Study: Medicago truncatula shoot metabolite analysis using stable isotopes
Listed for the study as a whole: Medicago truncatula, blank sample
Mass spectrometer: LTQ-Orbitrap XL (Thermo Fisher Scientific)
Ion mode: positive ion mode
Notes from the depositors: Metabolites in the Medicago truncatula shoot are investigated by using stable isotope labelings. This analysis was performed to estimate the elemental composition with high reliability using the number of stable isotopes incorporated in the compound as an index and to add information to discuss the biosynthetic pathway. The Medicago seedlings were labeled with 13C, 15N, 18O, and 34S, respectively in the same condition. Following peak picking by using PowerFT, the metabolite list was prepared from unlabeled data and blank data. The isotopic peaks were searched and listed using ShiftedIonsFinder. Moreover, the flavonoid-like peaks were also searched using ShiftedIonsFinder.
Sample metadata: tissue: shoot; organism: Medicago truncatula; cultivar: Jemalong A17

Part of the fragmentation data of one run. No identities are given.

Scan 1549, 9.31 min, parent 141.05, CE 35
| m/z | rel. int. |
|---|---|
| 81.00 | 49 |
| 83.15 | 33 |
| 85.09 | 56 |
| 95.01 | 107 |
| 97.00 | 397 |
| 98.08 | 137 |
| 99.10 | 97 |
| 109.05 | 89 |
| 112.13 | 39 |
| 113.13 | 265 |
| 120.25 | 49 |
| 123.07 | 999 |
| 124.10 | 72 |
| 128.94 | 48 |

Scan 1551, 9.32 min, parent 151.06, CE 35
| m/z | rel. int. |
|---|---|
| 104.12 | 90 |
| 105.07 | 278 |
| 131.92 | 32 |
| 133.01 | 999 |
| 134.04 | 67 |

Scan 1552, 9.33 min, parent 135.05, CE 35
| m/z | rel. int. |
|---|---|
| 88.91 | 999 |
| 106.97 | 156 |
| 116.97 | 190 |

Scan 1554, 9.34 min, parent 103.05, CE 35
| m/z | rel. int. |
|---|---|
| 57.01 | 31 |
| 60.01 | 543 |
| 75.00 | 999 |
| 81.86 | 95 |
| 84.92 | 516 |
| 90.73 | 73 |

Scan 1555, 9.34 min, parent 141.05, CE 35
| m/z | rel. int. |
|---|---|
| 81.11 | 54 |
| 83.02 | 54 |
| 84.94 | 76 |
| 95.03 | 102 |
| 96.97 | 362 |
| 98.02 | 102 |
| 99.06 | 108 |
| 108.95 | 68 |
| 113.12 | 219 |
| 120.57 | 51 |
| 123.01 | 999 |
| 123.98 | 48 |
| 128.97 | 33 |
| 140.96 | 32 |

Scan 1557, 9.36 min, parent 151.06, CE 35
| m/z | rel. int. |
|---|---|
| 104.05 | 79 |
| 105.05 | 281 |
| 110.02 | 31 |
| 131.89 | 53 |
| 133.00 | 999 |
| 134.01 | 61 |

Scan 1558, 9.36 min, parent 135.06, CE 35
| m/z | rel. int. |
|---|---|
| 71.01 | 31 |
| 88.16 | 41 |
| 88.99 | 999 |
| 107.05 | 146 |
| 116.96 | 184 |

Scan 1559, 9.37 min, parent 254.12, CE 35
| m/z | rel. int. |
|---|---|
| 162.94 | 75 |
| 218.99 | 127 |
| 236.32 | 280 |
| 237.05 | 999 |

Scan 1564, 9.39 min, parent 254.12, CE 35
| m/z | rel. int. |
|---|---|
| 163.03 | 63 |
| 213.02 | 48 |
| 218.97 | 121 |
| 236.27 | 249 |
| 236.91 | 999 |

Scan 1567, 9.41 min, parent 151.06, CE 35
| m/z | rel. int. |
|---|---|
| 89.01 | 56 |
| 105.00 | 345 |
| 109.12 | 57 |
| 110.02 | 85 |
| 123.04 | 43 |
| 133.01 | 999 |

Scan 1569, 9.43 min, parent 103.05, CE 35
| m/z | rel. int. |
|---|---|
| 60.00 | 201 |
| 74.03 | 136 |
| 74.98 | 608 |
| 81.49 | 999 |
| 84.02 | 31 |
| 84.92 | 206 |
| 90.38 | 658 |
| 99.24 | 35 |

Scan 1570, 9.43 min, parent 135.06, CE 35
| m/z | rel. int. |
|---|---|
| 75.05 | 36 |
| 88.15 | 42 |
| 88.97 | 999 |
| 106.94 | 147 |
| 116.98 | 184 |

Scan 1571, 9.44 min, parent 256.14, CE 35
| m/z | rel. int. |
|---|---|
| 124.03 | 71 |
| 211.14 | 31 |
| 215.06 | 49 |
| 238.93 | 999 |

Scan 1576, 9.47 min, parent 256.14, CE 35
| m/z | rel. int. |
|---|---|
| 124.08 | 98 |
| 155.09 | 36 |
| 211.16 | 42 |
| 215.11 | 42 |
| 238.94 | 999 |

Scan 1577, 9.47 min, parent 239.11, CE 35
| m/z | rel. int. |
|---|---|
| 127.05 | 31 |
| 145.00 | 96 |
| 163.08 | 331 |
| 181.05 | 30 |
| 196.16 | 45 |
| 203.12 | 254 |
| 210.18 | 95 |
| 211.28 | 49 |
| 221.08 | 999 |

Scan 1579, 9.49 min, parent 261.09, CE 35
| m/z | rel. int. |
|---|---|
| 140.12 | 82 |
| 171.10 | 181 |
| 185.14 | 139 |
| 197.11 | 88 |
| 199.12 | 235 |
| 202.04 | 94 |
| 215.02 | 326 |
| 219.06 | 95 |
| 220.08 | 243 |
| 225.01 | 116 |
| 232.58 | 113 |
| 233.26 | 92 |
| 237.73 | 86 |
| 242.53 | 137 |
| 243.16 | 999 |
| 246.28 | 144 |
| 247.34 | 119 |
| 251.86 | 105 |

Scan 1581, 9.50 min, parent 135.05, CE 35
| m/z | rel. int. |
|---|---|
| 88.00 | 283 |
| 89.02 | 999 |
| 90.02 | 48 |
| 93.01 | 37 |
| 106.93 | 205 |
| 115.88 | 60 |
| 116.98 | 221 |
| 117.94 | 45 |

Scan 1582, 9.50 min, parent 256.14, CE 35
| m/z | rel. int. |
|---|---|
| 124.09 | 160 |
| 155.16 | 39 |
| 211.17 | 47 |
| 215.04 | 59 |
| 238.52 | 261 |
| 239.14 | 999 |
| 241.21 | 32 |

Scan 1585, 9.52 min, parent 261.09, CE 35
| m/z | rel. int. |
|---|---|
| 140.10 | 87 |
| 171.11 | 152 |
| 179.13 | 86 |
| 181.02 | 94 |
| 185.14 | 205 |
| 198.96 | 228 |
| 215.12 | 317 |
| 217.11 | 192 |
| 220.00 | 284 |
| 229.03 | 103 |
| 231.02 | 88 |
| 233.14 | 156 |
| 242.41 | 112 |
| 243.10 | 999 |
| 244.09 | 125 |
| 245.25 | 113 |
| 246.27 | 155 |
| 247.24 | 114 |

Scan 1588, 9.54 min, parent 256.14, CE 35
| m/z | rel. int. |
|---|---|
| 124.07 | 182 |
| 155.10 | 39 |
| 211.13 | 39 |
| 215.03 | 47 |
| 238.33 | 168 |
| 239.08 | 999 |

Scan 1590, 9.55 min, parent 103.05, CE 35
| m/z | rel. int. |
|---|---|
| 60.02 | 555 |
| 74.99 | 999 |
| 81.80 | 154 |
| 84.91 | 404 |
| 90.79 | 101 |

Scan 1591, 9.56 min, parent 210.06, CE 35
| m/z | rel. int. |
|---|---|
| 175.07 | 90 |
| 192.88 | 999 |

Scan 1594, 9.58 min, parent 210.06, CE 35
| m/z | rel. int. |
|---|---|
| 174.95 | 78 |
| 192.95 | 999 |

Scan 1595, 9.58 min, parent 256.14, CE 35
| m/z | rel. int. |
|---|---|
| 124.03 | 224 |
| 155.19 | 42 |
| 238.91 | 999 |

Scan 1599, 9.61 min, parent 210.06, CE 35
| m/z | rel. int. |
|---|---|
| 175.00 | 90 |
| 179.21 | 68 |
| 191.08 | 30 |
| 192.90 | 999 |

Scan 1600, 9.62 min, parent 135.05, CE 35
| m/z | rel. int. |
|---|---|
| 88.18 | 39 |
| 89.02 | 999 |
| 106.98 | 115 |
| 116.93 | 110 |

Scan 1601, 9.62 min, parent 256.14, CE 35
| m/z | rel. int. |
|---|---|
| 124.07 | 313 |
| 155.10 | 43 |
| 211.20 | 30 |
| 215.10 | 41 |
| 238.93 | 999 |
| 241.15 | 31 |

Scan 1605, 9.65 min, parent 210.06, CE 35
| m/z | rel. int. |
|---|---|
| 175.03 | 81 |
| 179.13 | 68 |
| 191.21 | 37 |
| 192.93 | 999 |

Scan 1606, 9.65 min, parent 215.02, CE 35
| m/z | rel. int. |
|---|---|
| 74.00 | 88 |
| 89.05 | 41 |
| 116.06 | 69 |
| 146.91 | 50 |
| 150.92 | 41 |
| 154.96 | 129 |
| 159.10 | 61 |
| 169.04 | 599 |
| 170.38 | 79 |
| 171.05 | 191 |
| 171.99 | 50 |
| 173.05 | 112 |
| 173.70 | 34 |
| 179.17 | 42 |
| 182.86 | 62 |
| 187.06 | 241 |
| 197.09 | 999 |
| 198.17 | 135 |

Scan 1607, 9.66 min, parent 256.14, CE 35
| m/z | rel. int. |
|---|---|
| 124.06 | 429 |
| 154.09 | 35 |
| 155.11 | 80 |
| 193.98 | 32 |
| 211.18 | 37 |
| 215.09 | 53 |
| 238.47 | 276 |
| 239.08 | 999 |
| 241.13 | 34 |
